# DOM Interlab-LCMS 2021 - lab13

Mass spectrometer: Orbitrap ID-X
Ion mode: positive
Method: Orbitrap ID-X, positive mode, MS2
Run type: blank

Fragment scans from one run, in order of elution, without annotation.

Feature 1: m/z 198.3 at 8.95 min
55.1, 6; 56.0, 16; 60.6, 4; 68.1, 4; 72.1, 7; 73.0, 4; 74.2, 100; 83.1, 14; 83.2, 5; 84.1, 9; 88.6, 4; 91.1, 14; 92.1, 5; 93.3, 4; 97.1, 4; 100.2, 25; 108.2, 6; 109.2, 10; 115.1, 25; 116.1, 4; 117.1, 5; 118.7, 4; 128.4, 4; 129.1, 3; 136.1, 11; 158.3, 15; 159.1, 8; 173.5, 8

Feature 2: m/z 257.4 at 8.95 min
83.1, 4; 84.1, 3; 93.1, 10; 108.2, 3; 125.2, 2; 158.2, 3; 173.5, 4; 200.3, 69; 201.3, 100; 257.4, 95

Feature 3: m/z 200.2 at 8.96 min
56.0, 65; 56.1, 4; 73.0, 11; 74.2, 5; 81.2, 4; 83.1, 7; 85.3, 3; 91.0, 8; 93.1, 8; 97.1, 28; 108.1, 10; 108.2, 5; 114.1, 8; 115.1, 100; 118.1, 7; 125.1, 3; 126.1, 5; 129.1, 11; 136.1, 39; 138.1, 17; 154.1, 11; 158.2, 4; 159.1, 40; 173.5, 11; 200.3, 53; 200.3, 4; 200.3, 6; 200.4, 5

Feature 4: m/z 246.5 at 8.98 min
61.7, 5; 83.3, 4; 88.2, 10; 97.1, 8; 106.2, 8; 115.1, 22; 115.1, 5; 133.1, 13; 146.8, 6; 146.9, 7; 173.5, 11; 177.1, 57; 195.2, 8; 205.2, 12; 222.3, 5; 246.4, 10; 246.5, 6; 246.5, 100

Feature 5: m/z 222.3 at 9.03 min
53.6, 4; 58.1, 60; 59.1, 8; 60.1, 4; 71.0, 5; 91.1, 42; 107.2, 7; 112.1, 26; 118.2, 9; 118.2, 3; 119.2, 54; 130.1, 12; 135.2, 31; 140.1, 10; 150.3, 4; 153.1, 11; 157.0, 3; 158.1, 12; 160.2, 4; 163.2, 21; 163.2, 4; 173.5, 16; 178.3, 43; 181.2, 9; 213.9, 4; 222.3, 100; 222.4, 4; 222.4, 6

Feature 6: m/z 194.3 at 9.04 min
56.7, 3; 58.1, 25; 58.6, 3; 59.4, 2; 63.2, 2; 71.0, 5; 71.0, 8; 89.1, 3; 102.9, 3; 107.2, 13; 112.1, 12; 112.1, 6; 130.1, 3; 130.1, 4; 135.2, 96; 149.2, 15; 153.1, 6; 173.5, 8; 176.2, 6; 178.2, 2; 194.3, 100; 194.3, 2

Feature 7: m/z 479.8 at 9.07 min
84.5, 6; 96.3, 6; 96.9, 6; 106.2, 6; 113.3, 6; 116.3, 6; 139.8, 5; 157.9, 5; 173.5, 23; 173.5, 23; 184.2, 5; 210.0, 5; 219.5, 6; 238.3, 6; 293.3, 8; 304.8, 5; 311.3, 26; 334.4, 11; 423.7, 95; 424.7, 18; 479.6, 28; 479.8, 100

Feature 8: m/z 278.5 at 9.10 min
149.2, 6; 151.2, 9; 166.3, 24; 170.1, 6; 173.5, 7; 201.2, 4; 214.1, 8; 219.3, 100; 232.2, 4; 237.2, 8; 255.2, 3; 278.5, 26

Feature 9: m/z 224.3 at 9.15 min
57.0, 6; 58.1, 13; 60.1, 7; 73.0, 7; 79.1, 19; 91.0, 3; 91.1, 11; 93.2, 59; 95.1, 5; 103.2, 1; 114.1, 66; 119.2, 4; 121.2, 27; 132.1, 29; 133.1, 2; 139.1, 2; 142.1, 20; 155.1, 28; 156.1, 7; 160.1, 29; 165.2, 40; 178.1, 3; 179.2, 4; 183.2, 23; 201.2, 5; 224.4, 100

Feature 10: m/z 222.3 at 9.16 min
56.1, 3; 58.1, 48; 58.7, 3; 59.1, 10; 59.3, 3; 77.0, 3; 84.2, 3; 91.1, 30; 96.0, 3; 102.1, 4; 106.5, 4; 107.2, 6; 112.1, 31; 113.1, 5; 118.2, 9; 119.2, 49; 130.1, 6; 135.2, 31; 140.1, 22; 141.1, 5; 158.1, 9; 159.1, 5; 163.2, 28; 163.2, 4; 173.5, 8; 178.3, 36; 222.3, 100; 222.4, 4

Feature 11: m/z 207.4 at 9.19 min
55.1, 7; 57.1, 10; 66.5, 4; 85.0, 100; 89.1, 23; 90.1, 3; 90.6, 3; 91.1, 3; 91.6, 3; 91.9, 3; 96.4, 3; 103.1, 11; 111.8, 4; 117.2, 3; 121.1, 9; 126.1, 23; 128.5, 3; 129.6, 3; 133.2, 4; 144.1, 22; 149.4, 4; 162.2, 6; 167.2, 15; 173.5, 11; 178.7, 4; 207.4, 7

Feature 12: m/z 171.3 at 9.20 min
51.8, 2; 55.1, 26; 57.1, 5; 65.7, 2; 70.1, 11; 72.1, 85; 72.4, 2; 72.6, 3; 80.1, 2; 83.2, 25; 85.5, 2; 89.2, 63; 102.7, 3; 111.4, 3; 129.0, 2; 130.2, 6; 130.3, 14; 149.1, 5; 150.8, 3; 171.3, 100

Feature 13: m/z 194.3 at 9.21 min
51.7, 2; 56.3, 3; 58.1, 23; 71.0, 7; 71.0, 5; 91.8, 3; 92.1, 2; 96.3, 3; 107.2, 8; 112.1, 13; 112.1, 4; 119.8, 2; 130.1, 3; 135.2, 94; 135.2, 4; 142.6, 2; 146.8, 3; 149.2, 14; 153.2, 2; 156.5, 2; 173.5, 4; 181.2, 3; 190.4, 3; 194.3, 100

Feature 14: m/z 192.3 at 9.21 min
59.8, 3; 61.2, 3; 63.8, 3; 90.4, 3; 91.1, 5; 93.1, 3; 94.1, 3; 100.1, 7; 100.2, 5; 105.1, 3; 108.1, 3; 109.2, 8; 118.2, 3; 119.2, 100; 123.2, 5; 128.1, 19; 133.2, 3; 139.5, 3; 141.2, 5; 146.2, 8; 151.2, 14; 158.0, 3; 173.5, 6; 173.5, 5; 192.3, 68; 192.4, 4

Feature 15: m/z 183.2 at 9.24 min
51.5, 5; 53.0, 4; 57.0, 9; 57.0, 5; 60.0, 30; 73.0, 20; 74.9, 4; 83.3, 4; 90.2, 4; 92.2, 5; 95.2, 7; 99.0, 5; 101.1, 5; 101.2, 7; 114.1, 100; 119.1, 100; 132.1, 51; 138.2, 5; 142.1, 13; 142.1, 88; 155.1, 47; 160.1, 6; 173.5, 15; 173.5, 5; 183.2, 13; 183.4, 11

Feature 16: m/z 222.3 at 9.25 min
55.0, 5; 58.1, 59; 59.1, 10; 62.8, 3; 91.1, 35; 92.1, 3; 112.1, 27; 113.1, 5; 116.8, 3; 117.3, 3; 118.2, 8; 119.2, 46; 127.2, 3; 130.1, 6; 135.0, 3; 135.2, 33; 140.1, 16; 141.1, 5; 146.9, 4; 158.1, 6; 162.2, 3; 163.2, 20; 173.5, 5; 178.3, 34; 181.2, 4; 222.3, 100; 222.4, 5; 222.4, 4

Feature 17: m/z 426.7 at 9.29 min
70.2, 2; 71.2, 7; 79.0, 2; 80.0, 3; 85.2, 6; 87.7, 3; 101.2, 100; 102.2, 4; 111.2, 7; 129.2, 8; 147.2, 7; 173.5, 6; 173.5, 13; 183.5, 3; 194.2, 3; 210.8, 3; 234.3, 23; 255.5, 2; 269.5, 6; 289.3, 2; 313.2, 3; 329.8, 3; 384.3, 8; 409.7, 10

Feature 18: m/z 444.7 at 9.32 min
71.2, 4; 85.2, 3; 101.2, 3; 111.2, 5; 129.2, 6; 130.9, 2; 147.2, 6; 159.9, 2; 161.3, 3; 172.2, 3; 173.3, 9; 173.5, 10; 173.5, 4; 234.3, 100; 235.3, 11; 269.5, 6; 306.8, 2; 427.6, 47; 427.8, 3; 428.6, 13

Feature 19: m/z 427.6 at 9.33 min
71.2, 20; 85.2, 23; 101.2, 43; 102.2, 8; 111.2, 16; 129.2, 24; 135.2, 4; 140.9, 4; 146.9, 6; 147.2, 18; 147.2, 5; 162.5, 4; 173.3, 16; 173.5, 13; 198.9, 3; 205.2, 3; 206.9, 3; 234.3, 100; 235.3, 11; 246.9, 4; 269.5, 14; 410.7, 5; 427.6, 18

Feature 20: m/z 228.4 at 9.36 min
55.1, 41; 56.0, 7; 67.1, 43; 69.1, 24; 81.2, 44; 83.2, 31; 95.2, 100; 97.2, 22; 109.2, 64; 115.1, 7; 119.1, 15; 119.2, 12; 120.1, 29; 126.1, 10; 133.2, 12; 142.1, 13; 143.1, 22; 147.3, 9; 164.1, 8; 164.1, 14; 173.5, 11; 175.3, 44; 187.1, 7; 187.2, 12; 193.3, 22; 228.3, 8; 228.4, 13; 228.5, 22

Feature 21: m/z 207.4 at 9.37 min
55.1, 5; 57.0, 4; 57.1, 11; 62.4, 3; 70.9, 3; 78.5, 3; 85.0, 100; 87.9, 3; 89.1, 21; 96.1, 3; 103.1, 20; 106.2, 3; 106.8, 3; 107.4, 3; 119.2, 4; 121.1, 5; 126.1, 21; 128.8, 3; 144.1, 18; 146.9, 4; 166.0, 4; 167.2, 5; 173.5, 6; 184.8, 3; 207.4, 5

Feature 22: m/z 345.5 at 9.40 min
73.3, 2; 135.2, 100; 136.2, 7; 138.0, 2; 149.2, 3; 173.3, 8; 173.5, 6; 184.7, 2; 227.1, 10; 234.3, 56; 235.3, 5; 250.2, 3; 261.2, 2; 277.2, 3; 281.1, 4; 304.2, 2; 305.2, 2

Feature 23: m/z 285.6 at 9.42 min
67.3, 5; 72.1, 4; 80.7, 5; 92.6, 5; 99.7, 4; 107.2, 5; 113.7, 5; 118.0, 4; 120.2, 5; 173.5, 14; 173.5, 10; 180.9, 5; 240.5, 100; 241.5, 6; 251.5, 5; 285.6, 59

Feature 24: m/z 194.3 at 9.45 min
55.5, 2; 58.1, 21; 58.5, 2; 60.3, 2; 68.3, 2; 71.0, 5; 89.0, 2; 89.1, 3; 90.9, 2; 107.2, 15; 109.2, 3; 112.1, 7; 112.1, 8; 123.4, 2; 130.1, 4; 135.2, 100; 149.2, 12; 153.9, 3; 167.3, 2; 173.5, 10; 176.2, 4; 194.3, 97

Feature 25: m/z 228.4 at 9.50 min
55.1, 31; 56.0, 3; 67.1, 43; 69.1, 19; 81.2, 49; 83.2, 33; 93.2, 9; 95.2, 100; 97.2, 21; 109.2, 50; 115.1, 3; 119.1, 4; 119.2, 11; 120.1, 14; 126.1, 4; 133.2, 13; 142.1, 8; 143.1, 13; 164.1, 6; 175.3, 46; 182.1, 3; 187.1, 3; 187.2, 4; 193.4, 25; 211.4, 9; 228.3, 3; 228.4, 10; 228.5, 10

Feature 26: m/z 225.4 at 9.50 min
61.1, 10; 79.1, 7; 83.2, 10; 85.0, 10; 92.1, 5; 93.2, 17; 94.2, 20; 99.1, 8; 100.1, 17; 100.2, 27; 114.1, 22; 115.1, 6; 117.1, 31; 118.1, 100; 121.2, 6; 122.2, 11; 140.1, 17; 141.1, 23; 142.1, 10; 143.3, 9; 144.1, 19; 162.1, 48; 166.2, 20; 173.5, 6; 180.4, 8; 185.2, 13; 225.4, 60; 225.4, 89

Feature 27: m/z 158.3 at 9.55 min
57.1, 25; 57.3, 3; 58.1, 6; 64.4, 3; 65.0, 3; 91.3, 3; 95.2, 6; 99.5, 3; 99.5, 3; 100.2, 3; 102.2, 37; 103.2, 3; 104.0, 3; 108.3, 3; 110.3, 3; 154.0, 3; 158.3, 18; 158.3, 100; 158.3, 4

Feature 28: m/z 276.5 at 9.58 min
57.0, 5; 67.1, 21; 84.4, 5; 89.1, 92; 89.8, 5; 92.2, 5; 107.2, 6; 109.6, 5; 123.6, 5; 130.2, 6; 133.2, 23; 151.2, 100; 173.5, 12; 191.3, 5; 201.7, 6; 276.5, 8; 276.6, 15

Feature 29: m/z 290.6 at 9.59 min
57.1, 4; 58.1, 4; 65.0, 2; 74.1, 6; 88.2, 7; 113.7, 2; 117.3, 2; 118.2, 3; 122.2, 5; 149.2, 1; 153.2, 2; 173.5, 6; 204.3, 2; 213.0, 1; 232.3, 11; 232.7, 2; 242.5, 44; 250.3, 6; 250.4, 9; 267.3, 3; 268.1, 2; 290.2, 2; 290.6, 100

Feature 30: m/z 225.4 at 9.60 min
55.1, 5; 61.1, 9; 79.1, 4; 83.2, 10; 85.0, 6; 93.2, 12; 94.2, 12; 100.2, 34; 114.1, 10; 117.1, 17; 118.1, 52; 122.2, 7; 132.1, 5; 140.1, 18; 141.1, 37; 142.1, 4; 143.1, 4; 143.3, 11; 155.1, 6; 162.1, 22; 165.2, 4; 166.2, 10; 173.5, 4; 173.5, 4; 183.2, 4; 185.2, 18; 225.4, 40; 225.4, 100
